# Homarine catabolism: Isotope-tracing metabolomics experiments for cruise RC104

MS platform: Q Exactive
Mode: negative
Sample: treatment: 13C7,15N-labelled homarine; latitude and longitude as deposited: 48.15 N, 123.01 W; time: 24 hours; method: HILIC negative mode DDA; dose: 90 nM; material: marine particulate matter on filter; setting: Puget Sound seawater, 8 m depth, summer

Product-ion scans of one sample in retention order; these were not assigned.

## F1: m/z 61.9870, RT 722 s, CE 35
Peak;MZ;Rel. Int.
1;61.9872;999
2;61.9952;176

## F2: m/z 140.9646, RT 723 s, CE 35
Peak;MZ;Rel. Int.
1;63.9612;108
2;74.9926;999

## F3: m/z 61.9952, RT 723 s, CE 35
Peak;MZ;Rel. Int.
1;61.9872;999
2;61.9952;177

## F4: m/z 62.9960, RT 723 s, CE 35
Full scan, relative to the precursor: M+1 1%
Peak;MZ;Rel. Int.
1;62.9962;999

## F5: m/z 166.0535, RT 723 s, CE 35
Peak;MZ;Rel. Int.
1;79.9562;508
2;80.9641;37
3;121.0284;18
4;122.0318;99
5;124.0064;127
6;166.0536;999

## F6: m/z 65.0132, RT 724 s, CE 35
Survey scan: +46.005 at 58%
Peak;MZ;Rel. Int.
1;64.0055;15
2;64.9690;15
3;65.0133;999

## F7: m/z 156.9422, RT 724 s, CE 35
Peak;MZ;Rel. Int.
1;90.9702;999
2;93.0527;78
3;156.9424;60

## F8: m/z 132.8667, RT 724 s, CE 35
Peak;MZ;Rel. Int.
1;65.0133;13
2;67.0289;5
3;74.9894;9
4;82.0398;5
5;91.0290;17
6;92.0323;8
7;93.0001;45
8;103.9191;8
9;106.0399;13
10;132.8669;999

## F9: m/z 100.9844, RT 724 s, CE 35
Peak;MZ;Rel. Int.
1;54.9311;144
2;56.9946;999
3;57.0335;201
4;58.0287;512
5;60.9919;338
6;74.9926;982

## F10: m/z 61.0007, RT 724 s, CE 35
Peak;MZ;Rel. Int.
1;60.9919;999

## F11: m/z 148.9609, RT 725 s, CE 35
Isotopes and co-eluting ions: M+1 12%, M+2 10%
Peak;MZ;Rel. Int.
1;74.9926;544
2;90.9324;17
3;106.0400;28
4;148.9610;999

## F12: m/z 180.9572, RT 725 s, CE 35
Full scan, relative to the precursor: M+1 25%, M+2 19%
Peak;MZ;Rel. Int.
1;61.9872;32
2;74.9926;999
3;80.9156;47
4;140.9646;433
5;158.9754;135
6;180.9577;37

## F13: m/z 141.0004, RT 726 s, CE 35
Peak;MZ;Rel. Int.
1;63.9612;98
2;74.9926;999
3;141.0006;74

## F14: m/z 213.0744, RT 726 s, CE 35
Peak;MZ;Rel. Int.
1;63.9613;98
2;64.9691;212
3;92.0494;30
4;93.0528;34
5;136.0429;27
6;141.0007;37
7;142.0042;43
8;147.1000;68
9;149.1156;119
10;213.0781;999

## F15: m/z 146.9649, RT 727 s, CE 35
Peak;MZ;Rel. Int.
1;61.9872;999
2;85.0283;66
3;86.0317;52
4;87.0075;59

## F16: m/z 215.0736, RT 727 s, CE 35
Peak;MZ;Rel. Int.
1;65.9571;105
2;66.9649;208
3;143.9997;41
4;144.0082;43
5;147.1000;79
6;148.9610;287
7;149.1156;131
8;174.9404;76
9;192.9512;43
10;215.0738;999

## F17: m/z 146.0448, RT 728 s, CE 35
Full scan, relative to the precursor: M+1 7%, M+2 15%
Peak;MZ;Rel. Int.
1;61.9871;363
2;85.0283;999
3;102.0548;159
4;128.0344;51
5;146.0448;119

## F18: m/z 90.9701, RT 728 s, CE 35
Peak;MZ;Rel. Int.
1;50.0024;28
2;59.9661;11
3;74.9895;90
4;76.9268;6
5;90.9701;999

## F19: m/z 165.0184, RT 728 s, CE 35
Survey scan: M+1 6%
Peak;MZ;Rel. Int.
1;79.9561;40
2;82.0399;46
3;90.9702;553
4;121.0284;999
5;149.0087;58
6;165.0188;118

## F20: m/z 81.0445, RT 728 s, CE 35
Peak;MZ;Rel. Int.
1;64.0181;54
2;65.0133;173
3;81.0446;999

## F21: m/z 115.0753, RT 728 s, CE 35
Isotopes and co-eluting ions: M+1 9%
Peak;MZ;Rel. Int.
1;67.0448;49
2;67.0705;45
3;71.0126;226
4;71.0491;189
5;73.0396;148
6;74.9926;226
7;99.0066;42
8;101.9642;45
9;115.0754;999

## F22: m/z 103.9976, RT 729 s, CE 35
Peak;MZ;Rel. Int.
1;60.0079;999
2;72.0079;146
3;73.0422;133
4;74.0235;392

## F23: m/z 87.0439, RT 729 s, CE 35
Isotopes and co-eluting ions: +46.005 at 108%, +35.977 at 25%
Peak;MZ;Rel. Int.
1;66.9526;68
2;75.0080;55
3;87.0440;999

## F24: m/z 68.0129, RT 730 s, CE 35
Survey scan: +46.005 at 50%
Peak;MZ;Rel. Int.
1;50.0024;394
2;65.9973;16
3;68.0130;999

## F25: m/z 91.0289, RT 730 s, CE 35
Peak;MZ;Rel. Int.
1;50.0024;230
2;59.9661;99
3;70.0773;55
4;74.9896;880
5;91.0290;999

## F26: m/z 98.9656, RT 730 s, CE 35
Peak;MZ;Rel. Int.
1;53.9819;807
2;54.0367;909
3;60.9919;999
4;64.9618;905
5;82.9528;971

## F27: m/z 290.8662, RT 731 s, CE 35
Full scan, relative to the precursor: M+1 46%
Peak;MZ;Rel. Int.
1;55.9233;52
2;73.1013;69
3;73.1054;69
4;137.9055;61
5;217.1263;423
6;224.9265;64
7;238.9075;999
8;282.8976;241
9;290.8665;551

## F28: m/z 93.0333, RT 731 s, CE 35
Peak;MZ;Rel. Int.
1;65.0134;38
2;65.0385;17
3;65.9973;18
4;66.0168;7
5;66.0338;8
6;73.0104;48
7;74.9896;19
8;90.9702;21
9;93.0334;999

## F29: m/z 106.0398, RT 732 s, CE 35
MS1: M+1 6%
Peak;MZ;Rel. Int.
1;59.9953;20
2;64.0181;111
3;65.0133;153
4;79.0289;9
5;102.9222;10
6;103.9190;21
7;106.0399;999

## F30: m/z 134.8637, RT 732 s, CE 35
Peak;MZ;Rel. Int.
1;75.0076;8
2;92.0241;6
3;134.8644;999

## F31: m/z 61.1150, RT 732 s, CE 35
Peak;MZ;Rel. Int.
1;60.9919;999

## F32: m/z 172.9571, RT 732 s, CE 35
Peak;MZ;Rel. Int.
1;74.9926;31
2;90.9701;410
3;104.0527;31
4;129.0546;59
5;132.0557;31
6;132.9833;62
7;154.9465;999
8;172.9572;377

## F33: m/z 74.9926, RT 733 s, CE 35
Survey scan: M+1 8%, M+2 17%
Peak;MZ;Rel. Int.
1;59.9661;25
2;74.9926;999

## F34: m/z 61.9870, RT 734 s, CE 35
Peak;MZ;Rel. Int.
1;61.9872;999
2;61.9951;183

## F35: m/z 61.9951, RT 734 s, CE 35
Peak;MZ;Rel. Int.
1;61.9872;999
2;61.9952;179

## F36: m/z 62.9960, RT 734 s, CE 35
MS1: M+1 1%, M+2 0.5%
Peak;MZ;Rel. Int.
1;60.9919;6
2;62.9962;999

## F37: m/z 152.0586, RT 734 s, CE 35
Peak;MZ;Rel. Int.
1;107.0654;999
2;134.0481;536
3;152.0588;377

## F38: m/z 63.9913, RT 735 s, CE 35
Peak;MZ;Rel. Int.
1;57.9154;6
2;63.9914;999

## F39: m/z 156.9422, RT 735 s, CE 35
Peak;MZ;Rel. Int.
1;90.9702;999
2;93.0527;102
3;156.9425;57

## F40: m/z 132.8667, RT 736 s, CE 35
Peak;MZ;Rel. Int.
1;65.0133;23
2;67.0290;8
3;70.0206;6
4;74.9895;9
5;82.0399;6
6;91.0289;14
7;92.0240;6
8;93.0002;62
9;106.0398;24
10;132.8669;999

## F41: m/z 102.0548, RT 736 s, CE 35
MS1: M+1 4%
Peak;MZ;Rel. Int.
1;61.9872;89
2;69.9962;21
3;73.0284;179
4;75.9425;30
5;102.0549;999

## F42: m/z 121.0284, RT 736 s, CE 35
Peak;MZ;Rel. Int.
1;65.9973;233
2;66.9498;89
3;79.9956;114
4;93.0335;326
5;94.9919;453
6;121.0285;999

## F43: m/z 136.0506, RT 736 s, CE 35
Peak;MZ;Rel. Int.
1;57.0500;371
2;61.9872;999
3;63.9612;752
4;67.0290;381
5;73.0919;367
6;93.0333;933
7;103.9542;342
8;111.9323;367
9;118.0401;346
10;136.0509;839

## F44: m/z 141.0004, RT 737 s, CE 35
Peak;MZ;Rel. Int.
1;63.9612;179
2;74.9926;999
3;141.0007;165

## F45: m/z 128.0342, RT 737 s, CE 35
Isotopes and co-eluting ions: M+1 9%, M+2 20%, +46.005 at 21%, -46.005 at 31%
Peak;MZ;Rel. Int.
1;72.8871;16
2;73.0339;17
3;78.0568;13
4;79.9562;25
5;82.0287;16
6;90.0516;16
7;128.0343;999

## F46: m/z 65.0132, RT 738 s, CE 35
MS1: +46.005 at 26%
Peak;MZ;Rel. Int.
1;59.9036;7
2;65.0133;999

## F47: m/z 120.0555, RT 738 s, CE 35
Peak;MZ;Rel. Int.
1;61.9872;91
2;67.9539;24
3;78.0231;24
4;79.0291;40
5;90.9714;25
6;120.0557;999

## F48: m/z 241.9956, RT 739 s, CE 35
Peak;MZ;Rel. Int.
1;127.9656;45
2;153.9814;44
3;155.9969;75
4;171.9926;55
5;174.0078;109
6;183.9924;90
7;195.9899;62
8;202.0029;999
9;241.9957;230

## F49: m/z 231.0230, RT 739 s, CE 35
Peak;MZ;Rel. Int.
1;61.9872;321
2;102.0549;257
3;128.0343;273
4;146.0450;999
5;191.0426;32
6;212.9998;57
7;231.0238;46

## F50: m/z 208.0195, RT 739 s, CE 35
Peak;MZ;Rel. Int.
1;100.0392;75
2;168.0271;999
3;179.0183;141
4;190.0060;63
5;208.0169;435

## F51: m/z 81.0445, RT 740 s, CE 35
Peak;MZ;Rel. Int.
1;64.0181;46
2;65.0133;189
3;78.9579;33
4;81.0446;999

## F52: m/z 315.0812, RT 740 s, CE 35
Peak;MZ;Rel. Int.
1;102.0549;224
2;128.0343;269
3;146.0450;999
4;168.0148;62
5;168.0271;315
6;186.0252;82
7;279.0470;59
8;297.0577;84

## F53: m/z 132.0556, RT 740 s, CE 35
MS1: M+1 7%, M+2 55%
Peak;MZ;Rel. Int.
1;65.0133;212
2;67.0290;649
3;73.0603;82
4;77.0131;82
5;81.0446;246
6;88.0392;72
7;91.0289;999
8;93.0001;145
9;105.0446;312
10;132.0556;997

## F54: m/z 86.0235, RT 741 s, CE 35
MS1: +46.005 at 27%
Peak;MZ;Rel. Int.
1;62.0911;166
2;63.0513;176
3;66.0144;173
4;86.0235;999

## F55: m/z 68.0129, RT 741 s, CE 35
Peak;MZ;Rel. Int.
1;50.0024;402
2;54.7354;18
3;55.7641;17
4;56.1104;17
5;57.7333;16
6;60.8610;15
7;65.7478;16
8;65.9973;29
9;68.0130;999

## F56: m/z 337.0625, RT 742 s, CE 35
Peak;MZ;Rel. Int.
1;102.0549;290
2;128.0343;312
3;146.0450;999
4;168.0148;60
5;168.0274;56
6;186.0253;83
7;202.0029;126
8;208.0168;147
9;301.0278;75
10;319.0395;146

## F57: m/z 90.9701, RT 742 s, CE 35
Peak;MZ;Rel. Int.
1;50.0024;17
2;50.0686;6
3;59.9661;11
4;65.0133;8
5;74.9896;105
6;90.9702;999

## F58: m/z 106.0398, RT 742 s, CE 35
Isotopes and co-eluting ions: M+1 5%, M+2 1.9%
Peak;MZ;Rel. Int.
1;59.9953;18
2;64.0181;98
3;65.0133;150
4;79.0290;6
5;102.9220;8
6;103.9190;12
7;106.0399;999

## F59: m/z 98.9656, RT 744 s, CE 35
Peak;MZ;Rel. Int.
1;62.8875;731
2;64.8922;807
3;77.0314;999
4;77.0784;806

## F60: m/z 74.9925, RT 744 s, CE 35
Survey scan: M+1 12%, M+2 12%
Peak;MZ;Rel. Int.
1;59.9646;5
2;59.9660;38
3;72.9919;13
4;74.9926;999
